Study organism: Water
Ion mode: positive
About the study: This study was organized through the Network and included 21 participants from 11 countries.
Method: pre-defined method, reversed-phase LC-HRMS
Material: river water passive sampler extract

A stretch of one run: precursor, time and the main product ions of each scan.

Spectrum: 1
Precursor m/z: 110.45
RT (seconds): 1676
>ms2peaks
55.0534/81
58.0631/40
62.9274/100
65.0373/42
67.0531/51
77.0370/42
79.0535/46
80.9734/27
91.0526/47
93.0432/27
//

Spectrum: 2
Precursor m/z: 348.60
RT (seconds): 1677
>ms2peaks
57.0672/40
60.0828/35
210.1089/100
326.9589/54
326.9691/60
327.0681/36
327.0731/41
327.0782/47
334.2358/40
334.2410/44
//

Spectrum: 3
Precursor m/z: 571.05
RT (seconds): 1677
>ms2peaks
184.8835/70
522.5959/100
522.6024/71
531.2416/91
531.2513/88
531.2578/75
531.3743/71
534.3004/77
547.2340/75
556.4478/70
//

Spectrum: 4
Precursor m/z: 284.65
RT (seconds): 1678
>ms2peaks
55.0534/40
57.0682/100
69.0669/46
102.0883/42
201.0417/50
201.0457/54
201.0497/60
250.9670/48
266.9982/39
279.0922/43
//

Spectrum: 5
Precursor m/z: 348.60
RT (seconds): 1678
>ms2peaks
57.0693/54
192.0969/37
203.0471/40
210.1107/100
326.9611/58
326.9687/63
327.0728/71
327.0804/58
327.0880/43
334.2303/36
//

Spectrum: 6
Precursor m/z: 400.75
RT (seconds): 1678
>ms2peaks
57.0693/96
109.1010/65
184.8852/80
283.2587/80
283.2634/100
283.2681/73
311.2912/71
385.2256/67
385.2422/65
399.2486/71
//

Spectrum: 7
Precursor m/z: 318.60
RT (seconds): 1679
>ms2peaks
57.0693/49
83.0839/25
135.0388/64
161.0942/100
311.1650/25
311.2938/78
312.3275/92
312.3548/97
313.3306/36
313.3654/34
//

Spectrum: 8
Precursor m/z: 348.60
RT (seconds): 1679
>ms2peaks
57.0672/54
60.0784/36
73.0449/36
210.1067/100
210.1149/51
284.2946/47
326.9637/48
326.9688/53
327.0754/60
334.2382/49
//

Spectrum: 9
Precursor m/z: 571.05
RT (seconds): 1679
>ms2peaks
522.5892/47
522.5988/50
522.6052/65
531.2315/57
531.2380/100
531.2509/60
533.2719/56
547.2303/57
551.3660/49
555.2989/51
//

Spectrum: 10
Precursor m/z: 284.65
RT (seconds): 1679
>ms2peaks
57.0651/57
57.0682/100
88.0740/37
201.0398/61
201.0438/71
250.9671/37
266.9960/42
279.0876/41
279.0947/45
279.0994/41
//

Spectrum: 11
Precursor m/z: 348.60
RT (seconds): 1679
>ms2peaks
57.0714/54
60.0806/34
71.0835/48
192.0931/35
203.0492/39
210.1027/100
284.2922/53
326.9663/68
327.0729/44
328.9416/37
//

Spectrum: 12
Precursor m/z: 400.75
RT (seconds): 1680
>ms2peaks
57.0704/47
283.2588/90
283.2635/100
283.2706/63
311.2913/57
311.2987/51
327.0754/50
385.2313/62
385.2396/65
399.2460/67
//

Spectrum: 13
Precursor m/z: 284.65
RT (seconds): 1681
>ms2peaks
57.0672/78
57.0693/100
69.0681/43
71.0835/49
88.0727/52
201.0418/76
201.0498/46
250.9627/51
279.0876/48
279.0923/44
//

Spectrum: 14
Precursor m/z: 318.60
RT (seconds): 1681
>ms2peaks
57.0682/60
135.0421/62
161.0906/77
161.0942/100
311.2938/82
312.3126/49
312.3250/95
312.3324/65
312.3423/40
312.3572/97
//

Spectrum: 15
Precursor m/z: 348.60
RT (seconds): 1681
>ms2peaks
57.0672/63
109.0996/69
203.0512/58
210.1047/100
210.1108/96
326.9561/48
326.9663/72
326.9714/56
327.0780/49
334.2407/60
//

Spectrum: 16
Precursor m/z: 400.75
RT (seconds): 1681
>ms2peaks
57.0682/48
95.0812/42
109.0996/51
184.8872/52
200.8607/42
283.2588/100
311.2863/47
327.0754/71
385.2313/72
399.1730/69
//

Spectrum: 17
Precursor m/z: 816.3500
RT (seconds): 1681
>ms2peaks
650.4362/27
693.4205/23
693.4464/24
693.4649/26
737.4218/20
783.4325/100
784.4348/47
785.4259/23
787.3312/24
799.3989/27
//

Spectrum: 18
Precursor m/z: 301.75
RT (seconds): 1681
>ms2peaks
55.0534/33
57.0672/29
57.0693/29
69.0658/21
91.0526/21
135.0422/56
135.0455/42
161.0943/100
161.1032/23
298.3126/24
//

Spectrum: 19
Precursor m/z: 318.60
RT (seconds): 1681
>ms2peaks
57.0683/46
69.0682/26
71.0847/32
98.9834/25
135.0406/64
161.0943/100
311.2915/65
312.3277/81
312.3624/82
313.3656/29
//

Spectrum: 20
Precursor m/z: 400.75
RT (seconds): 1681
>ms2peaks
57.0693/48
67.0531/51
184.8854/90
184.8931/51
283.2637/100
283.2708/48
327.0782/66
385.2343/53
399.1705/49
399.1790/68
//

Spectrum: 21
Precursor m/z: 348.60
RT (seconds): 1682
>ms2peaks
57.0683/58
98.9820/38
210.1069/96
210.1110/100
284.2900/40
284.2971/40
326.9589/39
326.9640/48
326.9716/42
327.0757/49
//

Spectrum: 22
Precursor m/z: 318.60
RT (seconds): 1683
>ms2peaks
57.0672/36
135.0421/60
161.0942/100
215.0207/21
311.1575/21
311.2937/67
312.3299/56
312.3622/85
313.3280/26
313.3653/28
//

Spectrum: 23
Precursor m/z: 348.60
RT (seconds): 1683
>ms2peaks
57.0693/46
210.1047/88
210.1087/100
210.1210/72
284.2945/45
326.9586/57
326.9637/49
326.9688/43
327.0754/48
334.2356/56
//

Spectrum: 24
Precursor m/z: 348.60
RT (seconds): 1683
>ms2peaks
57.0682/35
210.1087/100
210.1149/35
284.2945/43
326.9561/35
326.9662/46
326.9713/47
327.0703/30
327.0754/48
327.0805/49
//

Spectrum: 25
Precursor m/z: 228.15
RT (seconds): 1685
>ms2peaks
55.0534/95
57.0682/100
67.0530/60
77.0381/54
81.0681/51
95.0826/43
107.0477/47
121.0988/47
207.0332/44
215.1236/88
//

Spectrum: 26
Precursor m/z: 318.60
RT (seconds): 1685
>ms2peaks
135.0437/55
161.0941/100
311.2912/70
311.2961/62
311.3011/44
312.3224/68
312.3298/71
312.3423/49
312.3546/57
312.3596/90
//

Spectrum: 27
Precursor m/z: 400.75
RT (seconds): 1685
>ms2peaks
57.0682/63
109.0995/63
184.8853/52
283.2610/100
311.2863/52
311.2961/82
327.0779/60
383.3296/57
385.2339/54
399.1785/78
//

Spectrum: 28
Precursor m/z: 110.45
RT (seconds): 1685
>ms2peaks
55.0534/65
58.0641/42
62.9273/100
65.0372/44
67.0530/52
77.0369/42
79.0534/47
80.9708/26
91.0525/42
93.0417/28
//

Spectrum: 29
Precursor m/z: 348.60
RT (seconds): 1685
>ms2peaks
57.0671/48
184.8871/48
203.0511/39
210.1087/100
210.1127/91
210.1188/57
284.2944/68
326.9661/68
326.9712/71
327.0778/53
//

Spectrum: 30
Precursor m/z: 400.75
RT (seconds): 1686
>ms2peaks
109.1010/49
184.8833/47
283.2610/100
283.2681/50
311.2911/51
311.2961/52
327.0753/53
327.0829/58
385.2366/59
399.2457/63
//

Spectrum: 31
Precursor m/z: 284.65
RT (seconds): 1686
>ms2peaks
57.0682/86
71.0834/54
85.0997/41
201.0377/47
201.0437/100
250.9648/39
266.9982/55
279.0851/39
279.0898/56
279.0945/61
//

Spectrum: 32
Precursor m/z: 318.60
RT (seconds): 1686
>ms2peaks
57.0671/47
71.0846/29
135.0420/63
161.0923/100
311.1624/31
311.2936/89
312.2925/28
312.3298/89
312.3546/95
313.3701/28
//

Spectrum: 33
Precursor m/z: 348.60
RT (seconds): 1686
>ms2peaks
60.0784/28
95.0812/26
109.0995/28
203.0511/40
210.1107/100
284.2920/27
326.9610/73
326.9687/66
327.0778/49
327.9619/39
//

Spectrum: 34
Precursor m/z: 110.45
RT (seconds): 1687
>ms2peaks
55.0524/72
58.0630/52
62.9274/100
65.0372/37
67.0531/61
77.0370/46
79.0522/42
80.9721/26
91.0525/52
93.0418/22
//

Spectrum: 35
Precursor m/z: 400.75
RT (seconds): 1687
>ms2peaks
283.2589/100
283.2683/76
311.2889/68
311.2964/58
327.0756/75
327.0806/69
369.1305/53
385.2287/79
385.2342/58
399.1816/63
//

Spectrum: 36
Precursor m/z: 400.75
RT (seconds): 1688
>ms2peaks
164.9189/68
184.8854/81
184.8911/59
283.2589/100
311.2939/65
311.2988/76
327.0832/69
385.2397/78
399.1732/57
399.1816/89
//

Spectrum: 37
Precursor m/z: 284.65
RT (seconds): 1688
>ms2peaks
55.0513/28
57.0672/63
57.0693/100
69.0681/30
95.0840/32
201.0398/29
201.0458/59
250.9626/27
279.0970/26
282.2767/27
//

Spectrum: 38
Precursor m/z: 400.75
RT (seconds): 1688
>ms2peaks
95.0853/40
164.9171/46
184.8910/59
200.8567/41
283.2635/100
311.2913/50
327.0703/54
327.0830/58
385.2340/76
399.1786/72
//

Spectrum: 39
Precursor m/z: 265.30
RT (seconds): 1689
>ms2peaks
57.0682/33
57.0725/10
69.0681/9
71.0834/10
88.0740/14
256.2609/100
256.2834/11
257.2619/10
257.2664/14
257.2732/9
//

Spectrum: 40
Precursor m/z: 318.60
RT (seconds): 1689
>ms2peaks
57.0693/29
71.0834/37
135.0405/46
153.0666/32
161.0942/85
311.1600/26
311.2962/60
312.3249/100
312.3622/93
313.3280/25
//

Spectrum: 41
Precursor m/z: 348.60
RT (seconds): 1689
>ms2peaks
57.0672/51
60.0795/32
210.1087/100
210.1128/64
284.2945/26
284.2993/29
326.9637/53
327.0703/37
327.0754/32
327.9671/26
//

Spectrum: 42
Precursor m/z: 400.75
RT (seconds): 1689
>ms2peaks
57.0693/70
283.2540/70
283.2611/100
311.2888/95
311.2962/73
327.0754/61
385.2313/75
385.2395/60
399.1730/71
399.2459/64
//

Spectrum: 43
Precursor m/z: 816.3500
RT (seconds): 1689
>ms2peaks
281.0469/15
663.4647/15
685.4256/14
693.4279/15
694.4596/15
737.4255/16
767.4792/100
768.4751/48
769.4327/15
769.4872/14
//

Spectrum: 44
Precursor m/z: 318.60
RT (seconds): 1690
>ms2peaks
135.0406/50
135.0455/54
161.0925/82
311.2914/68
312.3202/59
312.3276/92
312.3326/49
312.3450/44
312.3499/53
312.3599/100
//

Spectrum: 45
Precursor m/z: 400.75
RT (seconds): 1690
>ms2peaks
57.0672/60
149.0193/76
184.8873/95
200.8608/81
283.2636/100
311.2840/72
311.2964/77
369.1198/67
385.2370/75
399.1676/60
//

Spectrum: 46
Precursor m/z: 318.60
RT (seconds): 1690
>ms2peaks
135.0422/68
161.0943/74
311.2865/37
311.2964/58
312.3251/79
312.3326/45
312.3450/30
312.3499/32
312.3574/56
312.3648/100
//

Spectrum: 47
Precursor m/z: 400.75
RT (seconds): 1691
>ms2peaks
95.0826/64
109.0995/54
184.8853/58
200.8627/55
283.2611/100
283.2658/67
311.2937/56
311.2987/59
385.2312/77
399.2403/64
//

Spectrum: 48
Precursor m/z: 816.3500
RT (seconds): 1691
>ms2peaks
650.4360/7
651.4317/5
767.4753/100
768.4323/5
768.4828/45
769.4755/12
769.4950/11
770.4883/5
783.4520/5
784.4582/6
//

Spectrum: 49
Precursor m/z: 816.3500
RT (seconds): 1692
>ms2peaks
650.4360/4
651.4317/4
737.4102/4
767.4714/100
768.4751/43
769.4833/13
769.4989/7
770.4727/4
783.4481/7
784.4543/6
//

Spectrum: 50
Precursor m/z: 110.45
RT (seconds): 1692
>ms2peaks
55.0523/57
58.0641/30
62.9274/100
65.0372/29
67.0530/40
77.0369/36
79.0521/34
80.9721/19
91.0511/31
93.0431/20
//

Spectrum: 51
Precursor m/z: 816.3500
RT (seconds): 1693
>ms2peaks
355.0666/3
489.2531/3
650.4432/3
767.4714/100
767.5180/3
768.4712/36
769.4794/15
770.4766/4
783.4402/9
784.4385/5
//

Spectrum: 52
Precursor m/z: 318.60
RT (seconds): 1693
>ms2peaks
135.0421/57
161.0924/100
311.2937/65
311.2986/58
312.3199/74
312.3249/76
312.3323/66
312.3373/66
312.3472/56
312.3621/68
//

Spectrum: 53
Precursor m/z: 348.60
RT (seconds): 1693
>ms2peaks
57.0682/43
81.0656/28
98.9805/41
210.1006/39
210.1067/69
210.1107/100
326.9612/41
326.9738/35
327.0728/35
327.0804/36
//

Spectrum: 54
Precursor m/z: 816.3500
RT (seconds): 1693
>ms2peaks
650.4288/2
650.4432/2
767.4714/100
768.4750/35
769.4794/10
783.4244/3
783.4559/4
784.4424/3
785.4572/3
//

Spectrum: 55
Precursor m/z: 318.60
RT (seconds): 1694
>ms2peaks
135.0421/48
135.0453/48
161.0941/100
311.2838/43
311.2887/57
311.2961/61
312.3149/37
312.3249/79
312.3522/52
312.3596/88
//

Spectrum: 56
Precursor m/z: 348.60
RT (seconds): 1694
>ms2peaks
57.0682/60
60.0795/57
95.0826/50
107.0825/58
210.1067/100
210.1148/89
326.9611/77
326.9687/82
327.0753/56
327.0829/59
//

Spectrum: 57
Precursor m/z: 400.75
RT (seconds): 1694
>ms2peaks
57.0682/48
67.0530/46
283.2610/83
283.2658/100
311.2912/46
311.2961/52
327.0753/75
327.0829/49
385.2339/51
385.2394/59
//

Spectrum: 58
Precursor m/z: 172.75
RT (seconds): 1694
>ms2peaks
55.0534/86
55.0565/23
57.0682/46
62.9274/46
67.0519/100
77.0369/35
79.0534/36
81.0681/39
91.0525/45
109.0981/31
//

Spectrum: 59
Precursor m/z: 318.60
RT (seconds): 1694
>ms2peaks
57.0682/40
135.0372/40
135.0437/55
161.0941/100
311.2912/66
311.2986/45
312.3199/73
312.3298/68
312.3398/57
312.3596/81
//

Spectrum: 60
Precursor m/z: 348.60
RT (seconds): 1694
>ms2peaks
57.0682/64
81.0681/43
210.1026/63
210.1087/100
210.1128/79
326.9586/59
326.9662/56
326.9713/59
327.0753/54
327.0804/57
//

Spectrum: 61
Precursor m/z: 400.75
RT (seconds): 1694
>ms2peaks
57.0682/49
83.0838/50
184.8833/52
184.8891/100
283.2658/90
311.2912/65
327.0779/60
383.3324/76
385.2257/77
385.2367/80
//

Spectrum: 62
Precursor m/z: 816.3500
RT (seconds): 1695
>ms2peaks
489.2406/2
767.4752/100
768.4360/2
768.4789/37
769.4832/10
770.4843/2
783.4479/6
784.4345/2
784.4503/3
//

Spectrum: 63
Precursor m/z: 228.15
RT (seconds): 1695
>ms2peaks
55.0523/94
57.0682/100
69.0669/61
77.0369/97
79.0521/86
81.0681/64
91.0511/64
102.0897/58
215.1215/72
215.1277/81
//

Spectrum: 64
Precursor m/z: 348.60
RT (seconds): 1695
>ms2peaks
57.0671/45
69.0681/46
81.0681/71
95.0839/47
210.1086/100
326.9610/89
326.9661/57
326.9737/45
327.0752/49
327.0829/65
//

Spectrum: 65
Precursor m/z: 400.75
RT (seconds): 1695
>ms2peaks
109.0995/41
184.8852/36
283.2586/73
283.2633/100
311.2861/41
311.2936/42
327.0778/43
385.2283/52
385.2393/54
399.1756/54
//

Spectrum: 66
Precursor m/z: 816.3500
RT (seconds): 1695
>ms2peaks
489.2467/2
767.4711/100
768.4747/43
769.4752/10
769.4947/7
770.4802/2
783.4438/6
784.4343/4
784.4618/3
//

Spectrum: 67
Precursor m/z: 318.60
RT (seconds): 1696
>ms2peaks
57.0671/45
69.0693/25
109.0995/26
135.0420/61
161.0941/100
311.2911/69
312.3248/81
312.3620/83
313.3304/29
313.3676/28
//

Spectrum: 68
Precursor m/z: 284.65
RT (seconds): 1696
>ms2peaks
55.0524/39
57.0693/100
71.0835/39
81.0694/39
201.0399/47
201.0439/37
201.0479/56
250.9718/38
267.0008/42
279.0925/51
//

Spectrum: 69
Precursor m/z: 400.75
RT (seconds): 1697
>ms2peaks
283.2566/91
283.2613/100
311.2940/61
327.0681/56
327.0731/61
327.0782/56
327.0833/68
385.2343/78
399.1789/58
399.2434/52
//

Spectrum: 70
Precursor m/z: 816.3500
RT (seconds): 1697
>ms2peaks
489.2442/2
650.4438/2
767.4760/100
768.4796/36
769.4645/8
770.4812/3
770.5007/2
783.4487/4
785.4658/2
//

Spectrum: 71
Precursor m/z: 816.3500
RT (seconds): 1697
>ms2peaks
489.2567/2
737.4413/3
767.4720/100
768.4719/41
769.4723/11
783.4526/7
784.4550/5
//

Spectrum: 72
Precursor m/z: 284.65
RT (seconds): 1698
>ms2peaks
55.0555/50
57.0693/100
71.0835/42
83.0839/36
88.0728/38
102.0870/40
121.0989/45
201.0420/67
250.9651/40
279.0949/56
//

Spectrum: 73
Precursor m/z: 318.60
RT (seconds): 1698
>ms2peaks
57.0651/26
57.0693/46
109.0982/27
135.0422/61
161.0961/97
311.1628/35
311.2915/94
312.3228/71
312.3451/57
312.3575/100
//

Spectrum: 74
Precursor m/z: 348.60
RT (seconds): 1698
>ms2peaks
57.0693/49
81.0669/37
210.1069/100
326.9589/44
326.9640/57
326.9691/49
327.0706/42
327.0808/56
327.9649/39
335.2555/46
//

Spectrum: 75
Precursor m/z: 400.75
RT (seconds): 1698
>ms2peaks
57.0683/60
133.0982/54
164.9172/54
184.8874/91
283.2495/58
283.2590/100
283.2661/68
327.0833/71
385.2399/67
399.1733/63
//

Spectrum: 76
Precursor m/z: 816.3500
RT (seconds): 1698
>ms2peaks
489.2536/2
650.4438/2
741.4496/2
767.4760/100
768.4370/3
768.4797/39
769.4763/9
783.4449/10
784.4432/4
784.4669/4
//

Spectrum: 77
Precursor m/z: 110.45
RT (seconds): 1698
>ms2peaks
55.0534/60
58.0641/40
62.9274/100
65.0373/41
67.0531/58
77.0370/57
79.0535/43
80.9722/26
91.0526/48
93.0432/23
//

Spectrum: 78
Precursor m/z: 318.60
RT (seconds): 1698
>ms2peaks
57.0683/40
135.0390/43
161.0961/100
233.0326/17
311.1628/27
311.2940/43
312.3277/72
312.3649/80
313.3308/23
313.3706/18
//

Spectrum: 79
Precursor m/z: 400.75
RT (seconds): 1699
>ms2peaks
95.0827/63
184.8855/83
283.2567/89
283.2614/99
283.2661/88
283.2708/71
327.0757/72
385.2344/74
385.2399/88
399.1846/100
//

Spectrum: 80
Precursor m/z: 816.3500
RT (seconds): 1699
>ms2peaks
489.2443/3
650.4402/3
663.4653/3
737.4224/4
737.4376/3
767.4722/100
768.4720/35
769.4724/9
783.4449/5
784.4472/3
//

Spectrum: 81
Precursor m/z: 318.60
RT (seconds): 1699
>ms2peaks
57.0672/47
135.0422/58
161.0943/74
312.3178/59
312.3252/77
312.3302/95
312.3426/40
312.3550/77
312.3625/100
312.3748/44
//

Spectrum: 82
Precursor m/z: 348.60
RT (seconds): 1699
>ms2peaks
57.0683/49
73.0450/45
107.0826/52
109.0996/53
203.0534/46
210.1089/100
210.1130/83
326.9615/96
326.9666/69
327.0808/58
//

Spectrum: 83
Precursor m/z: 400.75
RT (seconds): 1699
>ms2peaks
109.0996/78
184.8874/57
283.2590/100
283.2637/92
283.2685/87
311.2915/88
311.2965/73
327.0808/57
385.2371/57
385.2426/79
//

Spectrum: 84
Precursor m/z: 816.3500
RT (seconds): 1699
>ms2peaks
650.4474/4
737.4224/6
737.4529/5
741.4688/4
767.4761/100
768.4642/34
768.4836/35
769.4763/11
770.4813/4
783.4567/6
//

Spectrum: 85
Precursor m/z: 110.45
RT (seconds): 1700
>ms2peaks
55.0534/61
58.0641/42
62.9285/100
64.9252/25
65.0373/41
67.0531/54
77.0370/51
79.0535/48
80.9709/28
91.0526/49
//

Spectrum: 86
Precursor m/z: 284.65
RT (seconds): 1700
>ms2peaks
57.0672/100
57.0704/100
69.0694/55
81.0682/53
89.0583/73
201.0420/75
201.0479/85
250.9718/47
279.0879/59
279.0949/60
//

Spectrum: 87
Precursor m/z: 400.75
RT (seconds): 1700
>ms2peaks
57.0704/68
71.0835/69
184.8835/99
184.8893/97
283.2567/75
283.2637/87
327.0757/100
385.2316/74
385.2371/74
397.3328/82
//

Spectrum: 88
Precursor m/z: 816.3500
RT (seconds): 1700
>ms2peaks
650.4438/7
737.4376/6
738.4329/6
741.4611/7
767.4683/100
767.5188/5
768.4836/35
769.4724/12
783.4489/7
809.4609/6
//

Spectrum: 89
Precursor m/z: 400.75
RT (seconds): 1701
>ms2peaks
184.8834/57
184.8872/70
283.2635/100
283.2682/81
311.2938/63
327.0729/71
327.0780/60
327.0831/60
397.3353/63
399.1815/75
//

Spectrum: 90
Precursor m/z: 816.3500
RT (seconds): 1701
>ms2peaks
650.4434/10
699.4481/6
737.4409/8
741.4606/11
767.4755/100
768.4792/41
769.4641/15
769.4874/11
783.4404/7
809.4523/9
//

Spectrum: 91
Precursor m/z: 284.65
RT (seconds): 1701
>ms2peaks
55.0534/40
57.0682/100
69.0681/37
71.0835/50
81.0694/46
88.0727/54
95.0812/43
201.0418/83
250.9649/40
279.0923/80
//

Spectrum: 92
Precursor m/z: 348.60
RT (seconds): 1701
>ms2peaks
57.0693/40
184.8872/37
203.0492/38
210.1047/88
210.1108/100
326.9612/79
326.9663/65
326.9714/70
327.0755/68
327.9647/42
//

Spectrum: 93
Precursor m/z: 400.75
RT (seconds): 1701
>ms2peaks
109.1025/35
164.9189/42
184.8872/61
283.2635/100
311.2963/51
327.0806/71
385.2286/75
397.3297/55
399.1731/62
399.2460/36
//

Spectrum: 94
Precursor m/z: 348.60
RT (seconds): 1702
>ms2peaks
57.0682/36
98.9819/32
203.0511/34
210.1067/100
210.1148/50
326.9586/53
326.9637/37
326.9688/33
327.0728/38
327.0804/29
//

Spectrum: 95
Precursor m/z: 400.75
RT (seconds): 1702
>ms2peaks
184.8853/49
184.8891/49
283.2540/44
283.2611/79
283.2705/51
311.2863/59
327.0754/58
327.0830/100
385.2367/47
399.1729/48
//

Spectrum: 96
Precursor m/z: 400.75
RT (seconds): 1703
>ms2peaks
184.8853/72
283.2541/83
283.2588/98
283.2635/100
311.2938/79
327.0729/73
327.0805/75
385.2313/71
385.2368/100
399.1815/69
//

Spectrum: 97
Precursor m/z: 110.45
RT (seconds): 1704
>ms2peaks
55.0534/79
58.0641/48
58.0662/31
62.9274/100
65.0361/39
67.0530/60
77.0369/51
79.0522/46
80.9721/32
91.0525/50
//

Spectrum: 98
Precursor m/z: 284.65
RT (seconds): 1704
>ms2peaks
55.0534/53
57.0672/84
57.0693/100
69.0681/86
201.0418/87
201.0498/56
267.0006/86
279.0900/81
279.0947/53
279.0994/52
//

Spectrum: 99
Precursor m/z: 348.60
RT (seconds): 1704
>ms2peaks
57.0682/45
192.0970/47
203.0492/46
210.1027/70
210.1067/94
210.1108/100
326.9612/80
326.9663/59
327.0755/48
328.9645/45
//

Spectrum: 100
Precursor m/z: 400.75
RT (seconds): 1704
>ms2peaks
164.9189/59
283.2564/89
283.2635/100
311.2913/84
327.0704/89
327.0755/98
385.2313/60
397.3241/82
399.1758/59
399.1815/57
//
